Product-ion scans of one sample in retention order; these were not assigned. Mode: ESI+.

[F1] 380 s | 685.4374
>20%: 685.4370
<20%: 223.0458, 284.9989, 355.0625

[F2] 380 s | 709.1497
>20%: 709.1495
<20%: 299.0509, 357.0573, 439.1977, 495.2609, 551.3285, 552.3311, 607.3907, 608.3920, 663.4598, 664.4595, 707.1819

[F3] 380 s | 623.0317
>20%: 393.9635, 475.9898, 477.9851, 540.0034, 558.0150, 623.0309
<20%: 289.9304, 290.9130, 331.9442, 333.9379, 351.9517, 353.9470, 373.9556, 413.9712, 415.9663, 455.9818, 457.9787, 541.0059

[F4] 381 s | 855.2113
>20%: 855.2107
<20%: 73.0134, 167.0347, 200.9312, 299.0488, 355.0580, 356.0597, 361.0138, 381.2980, 497.2701, 552.5054, 607.3788, 685.4311, 851.6206, 852.5978, 853.4646

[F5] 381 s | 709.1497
>20%: 709.1503
<20%: 357.0624, 431.0787, 439.1987, 440.2014, 485.1082, 495.2623, 496.2670, 551.3270, 552.3325, 553.3325, 607.3900, 608.3940, 609.3953, 663.4498, 664.4536, 707.1794, 707.4667

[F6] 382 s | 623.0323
>20%: 393.9641, 475.9897, 477.9853, 540.0039, 558.0146, 623.0320
<20%: 287.9356, 289.9319, 331.9435, 351.9519, 353.9475, 373.9572, 395.9627, 413.9705, 415.9667, 455.9838, 457.9772, 541.0045

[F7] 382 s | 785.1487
>20%: 785.1489
<20%: 105.0425, 122.0706, 184.0491, 194.9833, 211.0054, 228.9665, 359.0305, 495.2552, 551.3262, 607.3865, 675.1085, 767.1390, 768.1574, 783.1812, 783.4720

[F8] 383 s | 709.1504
>20%: 709.1505
<20%: 357.0624, 439.1996, 495.2625, 496.2652, 551.3272, 552.3309, 559.1287, 607.3887, 608.3887, 663.4564, 664.4563, 691.1436, 692.1355, 705.5159, 706.4708, 706.5115, 707.1800

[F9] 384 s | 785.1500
>20%: 785.1487
<20%: 122.0701, 124.0609, 194.9834, 197.9426, 359.0179, 551.3326, 607.3728, 685.4468, 781.5052, 782.1846, 783.1708

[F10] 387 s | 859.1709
>20%: 856.2097, 857.2072, 859.1698
<20%: 355.0687, 415.0279, 439.1996, 551.3283, 664.4577, 685.4449, 855.2059

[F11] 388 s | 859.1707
>20%: 856.2114, 857.2068, 859.1710
<20%: 200.9352, 214.9504, 359.0240, 551.3306, 663.4516, 685.4381, 855.2021

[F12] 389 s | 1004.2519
>20%: 1004.2513
<20%: 341.1493, 355.0639, 356.0628, 357.0666, 360.0180, 371.0933, 409.1045

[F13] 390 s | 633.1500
>20%: 633.1497
<20%: 214.9487, 223.0444, 224.0443, 225.0305, 284.9943, 286.9946, 299.0473, 300.0523, 301.0458, 355.0594, 356.0625, 357.0573, 631.4759

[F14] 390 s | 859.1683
>20%: 856.2134, 859.1669
<20%: 355.0587, 429.0844, 552.3302, 607.3912, 633.1503, 634.1555, 635.1454, 656.1292, 657.1340, 686.4372, 855.2083, 857.2087

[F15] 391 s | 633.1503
>20%: 633.1494
<20%: 223.0463, 224.0482, 225.0294, 266.9862, 284.9975, 285.9984, 286.9948, 299.0496, 300.0483, 301.0485, 355.0612, 356.0624, 357.0596, 358.0596, 361.0168

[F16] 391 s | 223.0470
>20%: 190.9820, 207.0143, 208.9942
<20%: 73.0138, 132.9888, 151.0004, 169.0136, 180.9588, 189.0019, 191.9824, 192.9783, 194.9754, 196.9559, 208.0138, 209.9952, 210.9919, 214.9683

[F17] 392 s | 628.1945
>20%: 223.0470, 225.0270, 284.9969, 299.0499, 355.0603, 356.0623, 357.0585, 359.0197
<20%: 73.0141, 224.0471, 266.9851, 281.0376, 285.9964, 300.0505, 341.0089, 360.0204, 371.0931, 429.0816

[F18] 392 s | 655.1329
>20%: 211.0013, 284.9968, 285.0240, 299.0510, 355.0609, 467.0974, 468.0993, 469.0939, 541.1188, 542.1193, 543.1165, 615.1402, 655.1335
<20%: 136.9765, 212.0022, 239.0798, 281.0389, 616.1458

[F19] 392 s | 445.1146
>20%: 73.0144, 147.0424, 149.0218, 167.0339, 225.0261, 324.9751, 341.0069, 342.9872, 359.0193, 360.0191, 361.0188
<20%: 150.0214, 207.0135, 223.0466, 226.0279, 227.0254, 284.9963, 342.0077

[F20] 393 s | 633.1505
>20%: 633.1498
<20%: 223.0466, 224.0474, 225.0298, 227.0246, 283.0362, 284.9967, 285.9974, 286.9956, 299.0503, 300.0512, 301.0482, 355.0612, 356.0620, 357.0588, 358.0592, 361.0184, 373.0895

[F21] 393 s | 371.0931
>20%: 73.0141, 266.9851, 268.9653, 284.9964, 285.9978, 299.0497
<20%: 91.0270, 149.0208, 167.0342, 267.9859, 269.9647, 281.0383, 283.0192, 286.9961, 300.0501, 301.0459, 303.0072, 355.0621

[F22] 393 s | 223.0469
>20%: 190.9817, 207.0142, 208.9938
<20%: 73.0140, 132.9883, 151.0013, 169.0133, 178.9431, 180.9613, 189.0025, 191.9828, 192.9801, 194.9777, 196.9576, 208.0144, 209.9954, 210.9907, 214.9673

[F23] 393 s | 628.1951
>20%: 223.0468, 225.0269, 284.9972, 299.0499, 355.0608, 356.0611, 359.0195
<20%: 73.0140, 224.0475, 266.9852, 281.0377, 285.9980, 300.0504, 301.0479, 341.0081, 357.0590, 360.0197, 371.0923

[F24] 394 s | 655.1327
>20%: 211.0013, 285.0253, 355.0602, 467.0975, 468.0982, 469.0944, 541.1176, 542.1193, 543.1153, 615.1384, 655.1317
<20%: 136.9764, 239.0789, 284.9996, 299.0493, 356.0620, 433.0733, 616.1384

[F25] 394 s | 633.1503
>20%: 633.1496
<20%: 73.0137, 223.0474, 224.0477, 225.0289, 227.0246, 284.9959, 285.9978, 286.9952, 299.0500, 300.0493, 301.0480, 355.0610, 356.0619, 357.0595, 358.0594, 359.0202, 361.0176

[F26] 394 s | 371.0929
>20%: 73.0141, 266.9853, 268.9655, 284.9968, 299.0499
<20%: 91.0274, 149.0216, 167.0340, 267.9849, 269.9652, 281.0394, 283.0181, 285.9974, 286.9943, 300.0508, 301.0470, 303.0086, 355.0609

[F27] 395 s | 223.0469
>20%: 190.9818, 207.0141, 208.9938
<20%: 73.0146, 132.9892, 151.0014, 162.9484, 164.9636, 169.0131, 189.0021, 191.9814, 192.9791, 194.9773, 196.9572, 208.0152, 209.9941, 210.9919, 214.9686

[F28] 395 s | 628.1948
>20%: 223.0470, 225.0269, 284.9971, 299.0504, 355.0610, 356.0612, 357.0586, 359.0191
<20%: 73.0144, 224.0477, 266.9854, 281.0387, 285.9975, 300.0508, 341.0080, 360.0207, 371.0925, 429.0824

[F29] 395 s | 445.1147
>20%: 73.0142, 147.0422, 149.0217, 167.0340, 225.0264, 324.9757, 341.0083, 342.9889, 359.0193, 360.0193, 361.0189
<20%: 91.0275, 168.0357, 207.0139, 226.0272, 299.0497, 342.0102, 343.9897

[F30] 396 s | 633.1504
>20%: 633.1497
<20%: 73.0146, 223.0472, 224.0469, 225.0297, 225.0404, 227.0244, 284.9975, 285.9977, 286.9949, 299.0507, 300.0508, 301.0477, 355.0608, 356.0612, 357.0592, 358.0596, 361.0168

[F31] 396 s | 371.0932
>20%: 73.0144, 266.9852, 268.9668, 284.9967, 285.9981, 299.0496
<20%: 91.0271, 149.0222, 167.0343, 225.0273, 250.9523, 267.9859, 269.9662, 281.0378, 283.0193, 286.9948, 300.0517, 303.0083

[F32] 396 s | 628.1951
>20%: 223.0467, 225.0269, 284.9971, 299.0500, 355.0605, 356.0611, 357.0588, 359.0192
<20%: 73.0141, 224.0479, 266.9854, 281.0376, 285.9984, 286.9946, 300.0502, 341.0093, 360.0200, 371.0926

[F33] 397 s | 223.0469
>20%: 190.9813, 207.0143, 208.9937
<20%: 73.0134, 91.0275, 118.9701, 151.0013, 169.0146, 180.9600, 189.0015, 191.9817, 192.9789, 194.9772, 196.9552, 208.0165, 209.9963, 210.9911, 214.9667

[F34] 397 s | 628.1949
>20%: 223.0471, 225.0266, 284.9969, 299.0509, 355.0607, 356.0603, 357.0589, 359.0186
<20%: 73.0144, 224.0468, 266.9838, 281.0390, 285.9971, 286.9943, 300.0507, 301.0477, 360.0199, 371.0926

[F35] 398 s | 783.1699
>20%: 783.1697
<20%: 105.0428, 116.1176, 122.0695, 223.0445, 299.0484, 329.2322, 355.0594, 356.0577, 357.0609, 551.3281, 607.3896, 633.1488, 634.1516, 635.1529, 636.1400, 781.1871, 781.4877

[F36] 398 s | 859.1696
>20%: 859.1683
<20%: 184.8685, 225.0275, 237.0647, 299.0505, 355.0616, 359.0214, 429.0794, 607.3884, 608.3890, 656.1347, 675.1143, 685.4374, 686.4360, 842.1790, 855.2125, 856.2124, 857.2015

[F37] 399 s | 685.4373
>20%: 685.4366

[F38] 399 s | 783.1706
>20%: 783.1707
<20%: 105.0419, 122.0694, 124.0605, 223.0471, 299.0549, 355.0599, 356.0635, 357.0624, 551.3282, 633.1553, 634.1505, 780.2156, 781.1996, 781.5079

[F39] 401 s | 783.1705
>20%: 783.1707
<20%: 105.0417, 122.0707, 124.0607, 223.0475, 299.0471, 301.0446, 355.0584, 357.0616, 551.3215, 633.1494, 780.2210, 781.2021, 781.5089

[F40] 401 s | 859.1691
>20%: 859.1695
<20%: 211.0036, 223.0503, 237.0648, 285.0245, 299.0499, 355.0611, 356.0585, 359.0210, 360.0223, 601.0867, 607.3854, 675.1161, 676.0997, 677.1091, 685.4432, 856.2033, 857.1882

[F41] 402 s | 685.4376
>20%: 685.4368

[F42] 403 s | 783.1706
>20%: 783.1699
<20%: 105.0418, 116.1167, 122.0703, 124.0611, 355.0594, 356.0606, 357.0596, 495.2577, 551.3237, 608.3921, 633.1527, 663.4548, 767.1562, 780.2005, 781.1991, 781.5125

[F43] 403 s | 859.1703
>20%: 859.1693
<20%: 237.0637, 285.0281, 299.0526, 355.0610, 356.0641, 359.0179, 371.0911, 429.0865, 495.2654, 663.4347, 675.1166, 676.1168, 685.4372, 686.4381, 855.2160, 856.2050, 857.1939

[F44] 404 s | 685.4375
>20%: 685.4370

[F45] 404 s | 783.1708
>20%: 783.1699
<20%: 105.0410, 116.1162, 118.0963, 122.0688, 124.0607, 198.9564, 355.0586, 393.2878, 394.2987, 413.2620, 498.3868, 551.3314, 607.3835, 664.4578, 780.2166, 781.2001, 781.5068

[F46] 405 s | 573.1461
>20%: 573.1444
<20%: 184.8705, 223.0488, 225.0231, 226.8619, 237.0646, 238.0624, 239.0606, 283.0342, 284.9924, 286.9901, 301.0506, 355.0620, 357.0616, 519.2645, 570.3166, 571.4181, 571.4622

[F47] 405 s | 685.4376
>20%: 685.4371

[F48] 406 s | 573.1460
>20%: 573.1445
<20%: 149.0215, 227.0249, 237.0626, 238.0653, 239.0616, 282.0398, 285.0016, 286.9939, 299.0469, 300.0519, 301.0481, 355.0601, 356.0565, 357.0595, 519.2631, 571.4231, 571.4659

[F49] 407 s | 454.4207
>20%: 138.1037, 166.1017, 184.1136, 270.3014, 408.4111
<20%: 71.0536, 97.0715, 121.0740, 139.1093, 167.1027, 184.8695, 185.1198, 268.2892, 269.2957, 271.3044, 409.4154, 413.2556, 436.4076

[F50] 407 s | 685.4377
>20%: 685.4370

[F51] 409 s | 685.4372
>20%: 685.4372

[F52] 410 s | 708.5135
>20%: 495.2625, 496.2673, 551.3265, 552.3302, 607.3900, 608.3951, 663.4533, 664.4576
<20%: 358.0588, 439.1974

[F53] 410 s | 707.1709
>20%: 707.1705
<20%: 223.0470, 284.9976, 299.0502, 300.0500, 301.0486, 355.0611, 356.0614, 357.0599, 359.0200, 361.0178, 439.1990, 495.2640, 551.3264, 552.3303, 607.3911, 608.3938, 663.4537

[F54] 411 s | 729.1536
>20%: 685.4370, 686.4404
<20%: 285.0255, 467.0970, 468.0980, 469.0966, 541.1197, 542.1194, 543.1163, 687.4437

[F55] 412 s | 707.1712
>20%: 707.1705
<20%: 223.0468, 225.0292, 284.9977, 286.9962, 299.0507, 300.0511, 301.0484, 355.0609, 356.0608, 357.0593, 358.0594, 359.0187, 360.0225, 361.0182, 495.2637, 551.3276, 607.3889

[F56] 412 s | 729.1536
>20%: 467.0974, 685.4374, 686.4409
<20%: 211.0022, 285.0252, 286.0255, 359.0487, 468.0994, 469.0959, 541.1187, 542.1192, 543.1186, 687.4436

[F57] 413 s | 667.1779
>20%: 149.0217, 167.0346, 225.0264, 239.0787, 284.9973, 341.0076, 355.0606, 359.0198, 360.0203, 429.0827, 496.2666
<20%: 73.0141, 299.0499, 342.0091, 361.0177, 439.1982, 495.2628, 552.3296

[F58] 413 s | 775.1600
>20%: 285.0252, 467.0975, 468.0979, 469.0954, 541.1182, 542.1194, 543.1167, 707.1705, 708.1714, 709.1694, 710.1713, 729.1528
<20%: 211.0015, 286.0267, 287.0232, 359.0473, 730.1526, 731.1519

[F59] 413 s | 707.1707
>20%: 707.1706
<20%: 223.0472, 225.0299, 284.9962, 286.9944, 299.0510, 300.0506, 301.0478, 343.0071, 355.0611, 356.0615, 357.0592, 358.0598, 359.0207, 360.0201, 361.0177, 431.0808, 551.3286

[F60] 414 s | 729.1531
>20%: 285.0251, 467.0970, 541.1183, 685.4368, 686.4405
<20%: 211.0023, 286.0264, 287.0229, 359.0481, 468.0979, 469.0963, 470.0957, 542.1194, 543.1166, 544.1167, 615.1369, 687.4429, 729.1513

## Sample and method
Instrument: impact HD
Run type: pooled QC
Data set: Human Skin Microbiome Isolates
Keywords: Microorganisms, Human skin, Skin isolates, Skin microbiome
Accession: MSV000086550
